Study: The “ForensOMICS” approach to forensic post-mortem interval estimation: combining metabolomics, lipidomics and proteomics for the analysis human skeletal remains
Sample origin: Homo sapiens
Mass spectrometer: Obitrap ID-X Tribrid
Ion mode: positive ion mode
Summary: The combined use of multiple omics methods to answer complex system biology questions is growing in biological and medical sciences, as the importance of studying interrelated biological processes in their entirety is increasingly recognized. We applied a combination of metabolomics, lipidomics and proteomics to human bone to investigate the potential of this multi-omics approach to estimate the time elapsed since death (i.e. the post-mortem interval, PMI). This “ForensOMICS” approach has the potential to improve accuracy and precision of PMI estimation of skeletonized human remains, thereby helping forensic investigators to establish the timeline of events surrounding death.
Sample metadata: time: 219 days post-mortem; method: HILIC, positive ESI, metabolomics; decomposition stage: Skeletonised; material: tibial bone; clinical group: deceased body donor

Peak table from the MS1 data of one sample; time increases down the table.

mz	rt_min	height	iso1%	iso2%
812.4871	8.15	6.1e4	-	-
644.3797	8.15	5.8e4	67	-
688.4060	8.15	5.8e4	62	-
780.6375	8.15	5.7e4	-	-
537.8659	8.15	5.6e4	38	-
796.4116	8.15	5.5e4	-	-
673.3388	8.15	5.2e4	-	-
548.3306	8.15	5.1e4	-	-
570.3437	8.15	4.9e4	57	-
534.6990	8.15	4.8e4	-	-
790.9760	8.15	4.8e4	-	-
622.3666	8.15	4.8e4	-	-
532.7011	8.15	4.7e4	-	-
881.5922	8.15	4.6e4	-	-
178.0857	8.15	4.5e4	-	-
604.4070	8.15	4.5e4	-	-
717.3650	8.15	4.5e4	-	-
454.2125	8.15	4.5e4	-	-
559.8791	8.15	4.0e4	108	-
600.8556	8.15	4.0e4	-	-
503.3335	8.15	3.9e4	-	-
824.0356	8.15	3.8e4	-	-
774.3985	8.15	3.8e4	-	-
925.6196	8.15	3.7e4	-	-
636.3828	8.16	7.9e4	43	-
724.9368	8.16	6.7e4	73	-
714.4722	8.16	5.7e4	-	-
589.8895	8.16	3.8e4	-	-
354.8159	8.17	5.6e4	-	-
670.4463	8.17	5.4e4	73	-
762.6654	8.17	4.6e4	-	-
190.9114	8.19	8.2e4	-	-
713.9705	8.19	8.0e4	-	-
510.7822	8.19	7.1e4	-	-
276.8707	8.19	5.8e4	-	-
283.1872	8.19	5.3e4	-	-
633.9159	8.19	4.9e4	58	-
594.7435	8.19	4.8e4	-	-
758.4984	8.19	4.8e4	-	-
426.8212	8.19	4.8e4	-	-
410.1864	8.19	3.8e4	-	-
563.7360	8.19	3.8e4	-	-
126.0546	8.20	2.2e5	-	-
242.1493	8.20	8.6e4	-	-
258.8987	8.20	8.0e4	-	-
188.0701	8.20	7.1e4	-	-
264.8438	8.20	5.9e4	-	-
736.4854	8.20	5.8e4	63	-
280.1051	8.20	5.8e4	-	-
538.0099	8.20	5.6e4	-	-
205.0966	8.20	5.5e4	-	-
969.6456	8.20	4.7e4	-	-
710.4185	8.20	4.7e4	-	-
401.7903	8.20	4.0e4	-	-
780.5110	8.20	4.0e4	76	-
761.3911	8.20	3.8e4	-	-
285.0841	8.22	5.8e4	-	-
802.0225	8.23	4.1e4	-	-
242.9247	8.24	4.9e4	-	-
756.5329	8.26	4.3e4	-	-
725.5193	8.27	2.6e5	-	-
704.0077	8.27	2.3e5	12	-
388.2540	8.27	2.2e5	-	-
623.9530	8.27	1.5e5	-	-
689.9921	8.27	1.4e5	-	-
814.0731	8.27	1.0e5	-	-
799.5550	8.27	9.6e4	20	-
775.4829	8.27	7.7e4	-	-
778.0443	8.27	7.2e4	-	-
665.9193	8.27	6.7e4	56	-
577.7425	8.27	6.5e4	-	-
602.4412	8.27	6.1e4	-	-
682.9967	8.27	5.8e4	-	-
493.9840	8.27	5.7e4	-	-
508.6589	8.27	5.7e4	-	-
712.5067	8.27	5.6e4	-	-
481.2395	8.27	5.2e4	-	-
410.2030	8.27	4.9e4	-	-
880.1120	8.27	4.8e4	-	-
146.0920	8.27	4.7e4	-	-
596.3766	8.27	4.6e4	-	-
607.4281	8.27	4.4e4	-	-
753.9714	8.27	4.1e4	-	-
822.0705	8.27	4.1e4	-	-
290.1162	8.27	4.0e4	-	-
511.3261	8.27	4.0e4	-	-
797.4957	8.27	3.9e4	80	-
379.2487	8.27	3.9e4	-	-
708.5099	8.27	3.8e4	50	-
452.3941	8.27	3.7e4	-	-
184.1220	8.27	3.7e4	-	-
303.8829	8.28	4.6e4	-	-
186.1232	8.30	5.8e4	-	-
460.3111	8.30	5.8e4	-	-
240.1799	8.32	4.6e4	-	-
508.3246	8.33	5.8e4	-	-
567.3604	8.33	5.4e4	-	-
286.1754	8.33	4.8e4	-	-
949.7206	8.33	4.4e4	-	-
504.3371	8.33	4.0e4	-	-
640.5345	8.33	3.8e4	-	-
821.5692	8.34	3.9e4	-	-
731.4572	8.36	6.2e4	-	-
202.1545	8.37	8.6e4	-	-
594.4441	8.37	8.5e4	-	-
322.1211	8.37	5.5e4	-	-
222.1118	8.37	5.4e4	-	-
727.0236	8.37	5.0e4	-	-
534.3861	8.37	4.6e4	-	-
437.2350	8.37	4.3e4	-	-
389.2573	8.37	3.8e4	-	-
568.3990	8.37	3.8e4	-	-
118.0692	8.40	9.6e4	-	-
346.2763	8.40	5.1e4	-	-
478.9741	8.40	4.8e4	73	-
660.4833	8.41	1.0e5	-	-
513.8876	8.41	1.0e5	-	-
563.0674	8.41	9.1e4	-	-
696.4361	8.41	8.7e4	38	-
646.4674	8.41	8.0e4	-	-
477.3089	8.41	7.3e4	-	-
577.3657	8.41	7.2e4	-	-
816.6386	8.41	6.3e4	-	-
521.7715	8.41	5.8e4	-	-
155.0811	8.41	4.3e4	-	-
187.1257	8.41	4.0e4	-	-
775.9847	8.41	4.0e4	-	-
425.3103	8.41	4.0e4	-	-
173.4627	8.42	1.8e5	-	-
441.2088	8.42	9.7e4	-	-
582.0359	8.42	4.1e4	-	-
336.1367	8.42	3.9e4	-	-
173.4594	8.43	2.8e5	-	-
117.7255	8.43	2.7e5	-	-
118.4478	8.43	2.6e5	-	-
156.0416	8.43	2.0e5	-	-
533.7169	8.43	9.2e4	66	-
836.0859	8.43	8.0e4	-	-
263.0080	8.43	6.9e4	-	-
289.2368	8.43	5.7e4	-	-
349.8916	8.43	5.3e4	-	-
726.0210	8.46	2.5e5	-	-
637.9686	8.46	2.4e5	48	-
770.0468	8.46	1.8e5	-	-
118.4504	8.46	1.4e5	-	-
416.2852	8.46	1.3e5	-	-
734.0191	8.46	1.2e5	-	-
117.7228	8.46	1.2e5	-	-
687.4310	8.46	1.1e5	62	-
523.3343	8.46	8.5e4	-	-
393.2093	8.46	8.0e4	-	-
349.1828	8.46	7.7e4	-	-
772.6133	8.46	6.9e4	-	-
857.5976	8.46	6.4e4	-	-
528.4051	8.46	6.2e4	-	-
665.9197	8.46	6.1e4	-	-
483.3757	8.46	5.7e4	-	-
740.4624	8.46	5.3e4	-	-
526.4306	8.46	4.3e4	-	-
118.0933	8.47	2.5e5	-	-
120.0925	8.47	1.1e5	-	-
835.5843	8.47	9.0e4	-	-
770.5485	8.47	7.4e4	-	-
470.8113	8.47	5.6e4	-	-
493.9839	8.47	4.6e4	-	-
596.5090	8.47	4.1e4	-	-
118.1025	8.48	2.4e5	-	-
118.0947	8.48	2.1e5	-	-
756.0313	8.48	1.3e5	-	-
493.6496	8.48	1.1e5	-	-
652.4101	8.48	1.1e5	-	-
327.2005	8.48	9.8e4	-	-
535.9007	8.48	7.3e4	-	-
599.3786	8.48	6.6e4	-	-
548.7270	8.48	6.2e4	-	-
572.4309	8.48	6.2e4	-	-
625.7277	8.48	6.2e4	-	-
170.1247	8.48	5.3e4	-	-
901.6263	8.48	5.2e4	-	-
280.0961	8.48	5.0e4	-	-
178.1221	8.48	4.2e4	-	-
389.2572	8.48	4.0e4	-	-
508.4561	8.48	4.0e4	-	-
563.7358	8.48	3.9e4	-	-
467.3005	8.48	3.8e4	-	-
567.0258	8.48	4.5e4	96	-
200.1136	8.48	4.0e4	-	-
592.4183	8.49	6.8e4	-	-
814.5746	8.49	6.6e4	-	-
860.6648	8.49	5.9e4	-	-
508.6592	8.49	5.1e4	-	-
565.3605	8.49	4.2e4	-	-
689.4904	8.51	1.7e5	-	-
608.3839	8.51	1.2e5	-	-
284.2060	8.51	8.4e4	-	-
753.4698	8.51	6.3e4	-	-
643.9065	8.51	5.3e4	-	-
577.7428	8.51	4.9e4	-	-
800.0572	8.51	4.2e4	75	-
660.9850	8.51	4.1e4	-	-
578.4128	8.51	4.1e4	-	-
523.6688	8.51	4.0e4	-	-
705.0109	8.51	4.0e4	-	-
585.4432	8.51	3.9e4	-	-
371.2273	8.51	3.8e4	-	-
583.0745	8.51	3.7e4	-	-
126.0546	8.55	1.9e5	-	-
173.4592	8.55	6.9e4	-	-
200.1388	8.56	6.3e4	-	-
521.3345	8.56	4.1e4	-	-
303.8828	8.56	4.0e4	-	-
203.1384	8.57	4.2e4	-	-
132.0763	8.59	4.0e4	-	-
152.0563	8.60	3.8e4	-	-
130.0859	8.62	5.7e4	-	-
433.2832	8.62	4.8e4	-	-
265.1111	8.63	2.4e5	12	-
777.5426	8.63	7.4e4	59	-
229.1541	8.63	4.5e4	-	-
215.1385	8.63	3.7e4	-	-
843.5815	8.63	3.7e4	-	-
122.0709	8.64	6.1e4	-	-
342.2125	8.64	4.4e4	-	-
240.1799	8.66	5.6e4	-	-
245.1601	8.68	3.8e4	-	-
299.1342	8.68	2.8e5	12	-
146.0920	8.68	2.0e5	-	-
361.2189	8.68	1.6e5	13	-
374.2144	8.68	7.6e4	-	-
611.0514	8.68	4.7e4	-	-
360.1249	8.68	4.7e4	-	-
129.0655	8.68	4.4e4	-	-
128.0815	8.68	4.2e4	-	-
354.1169	8.69	7.0e4	-	-
171.0759	8.69	4.1e4	-	-
396.1017	8.69	4.0e4	-	-
113.1069	8.70	1.5e5	-	-
173.4616	8.70	8.3e4	-	-
385.1714	8.70	5.1e4	-	-
879.6102	8.70	4.9e4	116	-
624.4543	8.70	4.3e4	-	-
172.1076	8.70	4.1e4	-	-
241.1540	8.71	2.1e5	13	-
159.1124	8.71	9.5e4	-	-
708.5100	8.71	4.2e4	-	-
328.1963	8.71	3.7e4	-	-
125.9858	8.72	9.2e4	-	-
170.1171	8.72	5.0e4	-	-
156.1015	8.72	4.3e4	-	-
163.0861	8.72	4.2e4	-	-
158.1171	8.75	4.0e4	-	-
726.5226	8.76	1.1e5	-	-
748.5347	8.76	1.0e5	-	-
401.2614	8.76	6.3e4	-	-
622.1027	8.76	5.4e4	-	-
836.5872	8.76	4.0e4	-	-
550.4177	8.77	4.1e4	-	-
520.3316	8.78	1.9e5	-	-
286.1211	8.78	1.3e5	15	-
813.5711	8.78	1.1e5	-	-
328.2321	8.78	8.8e4	-	-
372.2590	8.78	8.5e4	22	-
709.4432	8.78	7.0e4	42	-
477.3090	8.78	5.9e4	-	-
731.9582	8.78	5.7e4	-	-
400.1821	8.78	5.4e4	-	-
609.3864	8.78	4.6e4	-	-
237.1337	8.78	4.3e4	-	-
756.5325	8.78	4.2e4	-	-
144.9817	8.79	1.6e5	-	-
257.1599	8.79	4.2e4	-	-
339.2020	8.79	4.1e4	-	-
220.9339	8.80	6.9e4	-	-
164.9200	8.80	4.1e4	-	-
298.0824	8.85	7.0e4	-	-
242.1492	8.85	4.6e4	-	-
272.1598	8.86	5.2e4	-	-
288.9212	8.87	1.2e5	-	-
216.9221	8.90	1.3e5	-	-
222.1119	8.90	3.7e4	-	-
352.8970	8.91	7.6e4	-	-
356.9088	8.91	4.1e4	-	-
422.8819	8.91	3.7e4	-	-
608.8754	8.92	1.1e5	-	-
621.8403	8.92	9.7e4	-	-
553.8530	8.92	8.8e4	-	-
556.8585	8.92	8.7e4	-	-
692.8332	8.92	8.5e4	-	-
760.8204	8.92	8.0e4	-	-
828.8067	8.92	7.0e4	-	-
540.8885	8.92	4.4e4	-	-
626.8433	8.92	3.7e4	-	-
132.1015	8.93	3.1e5	7	-
757.8145	8.93	7.8e4	-	-
825.8013	8.93	6.7e4	-	-
893.7894	8.93	6.3e4	-	-
279.1421	8.93	4.4e4	-	-
961.7760	8.93	4.4e4	-	-
799.8271	8.93	3.7e4	-	-
299.1818	8.94	1.8e5	16	-
216.1449	8.94	1.7e5	-	-
349.1828	8.94	1.3e5	-	-
222.1331	8.94	7.4e4	-	-
170.0919	8.94	5.9e4	-	-
908.8280	8.94	4.5e4	-	-
613.3388	8.94	4.5e4	-	-
703.8653	8.95	1.6e5	-	-
437.2350	8.95	1.1e5	23	-
481.2610	8.95	9.0e4	24	-
525.2869	8.95	6.6e4	-	-
833.8216	8.95	5.2e4	-	-
205.0690	8.95	3.7e4	-	-
393.2093	8.96	1.2e5	-	-
323.1682	8.96	7.5e4	-	-
117.0767	8.96	6.7e4	-	-
287.1819	8.96	5.4e4	-	-
167.0786	8.97	1.6e5	-	-
975.3126	8.97	1.5e5	109	-
805.3444	8.97	1.1e5	51	-
261.1302	8.97	9.3e4	-	-
771.3507	8.97	8.5e4	-	-
140.0678	8.97	8.1e4	-	-
309.1526	8.97	7.0e4	-	-
173.0779	8.97	6.8e4	-	-
736.8555	8.98	2.3e5	14	-
907.3250	8.98	1.6e5	100	-
873.3309	8.98	1.4e5	-	-
839.3374	8.98	1.4e5	132	-
214.1292	8.98	7.6e4	-	-
704.8666	8.98	5.5e4	-	-
569.3129	8.98	4.9e4	-	-
617.9315	8.98	3.8e4	70	-
217.1042	8.99	1.5e5	-	-
941.3186	8.99	1.4e5	16	-
305.1563	8.99	1.1e5	-	-
173.4608	8.99	1.0e5	-	-
350.1796	8.99	7.6e4	-	-
737.3570	8.99	6.9e4	-	-
935.8013	8.99	5.0e4	-	-
867.8142	8.99	4.6e4	-	-
255.0969	8.99	4.5e4	-	-
253.1265	8.99	4.4e4	-	-
161.1029	8.99	4.2e4	-	-
901.8078	9.00	4.7e4	-	-
126.0545	9.01	1.8e5	-	-
689.8272	9.01	5.6e4	-	-
123.0549	9.01	5.4e4	-	-
442.8689	9.01	5.4e4	-	-
964.7811	9.01	4.5e4	-	-
420.8845	9.02	9.8e4	-	-
417.8790	9.02	9.7e4	-	-
488.8715	9.02	9.3e4	-	-
624.8457	9.02	8.8e4	-	-
896.7946	9.02	5.1e4	-	-
485.8660	9.02	4.2e4	-	-
560.8700	9.02	4.2e4	-	-
160.0964	9.03	1.5e5	-	-
281.9037	9.03	1.4e5	-	-
349.8914	9.03	9.8e4	-	-
218.9192	9.04	4.3e4	-	-
158.0919	9.07	7.3e4	-	-
141.0654	9.08	5.9e4	-	-
117.1382	9.09	2.0e5	-	-
483.3756	9.09	4.3e4	-	-
116.0701	9.10	7.2e4	-	-
133.1331	9.11	2.1e5	8	-
538.0096	9.11	4.7e4	-	-
176.1276	9.14	1.6e5	-	-
711.5030	9.14	1.1e5	-	-
784.4875	9.14	4.3e4	-	-
665.9194	9.14	4.2e4	-	-
577.3649	9.14	3.9e4	-	-
558.4165	9.14	3.7e4	-	-
184.0939	9.15	7.7e4	-	-
363.2345	9.15	4.8e4	-	-
273.1662	9.16	9.9e4	-	-
126.0546	9.17	2.0e5	-	-
270.1553	9.17	7.5e4	-	-
160.0341	9.17	5.9e4	-	-
174.1120	9.18	3.8e4	-	-
426.1977	9.20	8.7e4	20	-
448.1794	9.20	5.8e4	-	-
799.5553	9.20	5.6e4	-	-
548.7265	9.20	5.5e4	-	-
243.1445	9.20	5.4e4	-	-
265.1264	9.20	5.2e4	-	-
596.3762	9.20	4.8e4	-	-
602.4410	9.20	4.3e4	-	-
139.1226	9.21	1.1e5	-	-
174.0496	9.21	4.0e4	-	-
369.2131	9.21	3.8e4	-	-
343.1970	9.22	5.9e4	-	-
578.0772	9.22	4.5e4	-	-
173.4634	9.26	3.9e4	-	-
199.1274	9.27	4.2e4	-	-
340.1972	9.27	4.2e4	-	-
162.1120	9.31	2.8e5	7	-
126.0545	9.31	1.9e5	-	-
125.9859	9.32	1.0e5	-	-
187.1071	9.32	1.0e5	-	-
